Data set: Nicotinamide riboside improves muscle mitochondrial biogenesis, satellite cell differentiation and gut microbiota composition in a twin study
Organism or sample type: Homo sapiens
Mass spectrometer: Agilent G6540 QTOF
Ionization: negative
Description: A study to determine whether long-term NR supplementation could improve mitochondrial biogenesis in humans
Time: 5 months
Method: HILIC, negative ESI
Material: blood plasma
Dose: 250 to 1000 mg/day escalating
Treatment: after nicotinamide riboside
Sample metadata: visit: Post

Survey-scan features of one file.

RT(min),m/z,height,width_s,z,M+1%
0.38,452.992,1.0e3,5,-,-
0.38,712.994,9.1e2,3,-,-
0.38,663.005,8.3e2,5,-,-
0.38,939.002,8.3e2,6,-,-
0.39,701.000,9.7e2,12,-,-
0.39,316.994,8.8e2,8,-,-
0.40,530.995,1.1e3,7,-,-
0.41,1077.215,1.0e3,2,-,-
0.41,798.998,1.0e3,9,-,-
0.43,853.009,9.6e2,24,-,-
0.44,378.997,1.3e3,26,-,-
0.44,704.999,1.2e3,23,-,-
0.44,781.005,1.2e3,46,-,-
0.44,310.993,1.1e3,21,-,-
0.44,813.007,1.0e3,46,-,-
0.44,843.008,9.7e2,34,-,-
0.44,857.007,8.8e2,26,-,-
0.44,885.011,8.5e2,26,-,-
0.44,917.005,8.2e2,16,-,-
0.45,621.004,1.2e3,9,-,-
0.45,663.002,1.2e3,39,-,-
0.45,733.004,1.2e3,21,-,-
0.45,833.007,1.1e3,33,-,-
0.45,849.011,1.1e3,18,-,-
0.45,831.005,1.0e3,24,-,-
0.45,767.009,1.0e3,6,-,-
0.45,947.014,1.0e3,9,-,-
0.45,915.011,9.5e2,25,-,-
0.45,981.008,9.3e2,9,-,-
0.45,805.008,9.3e2,27,-,-
0.45,252.989,8.9e2,6,-,-
0.45,931.016,7.9e2,6,-,-
0.46,809.005,1.3e3,13,-,-
0.46,719.005,1.2e3,7,-,-
0.46,803.006,1.2e3,27,-,-
0.46,602.995,1.2e3,19,-,-
0.46,783.004,1.2e3,21,-,-
0.46,656.997,1.1e3,10,-,-
0.46,933.012,1.1e3,8,-,-
0.46,855.010,8.9e2,12,-,-
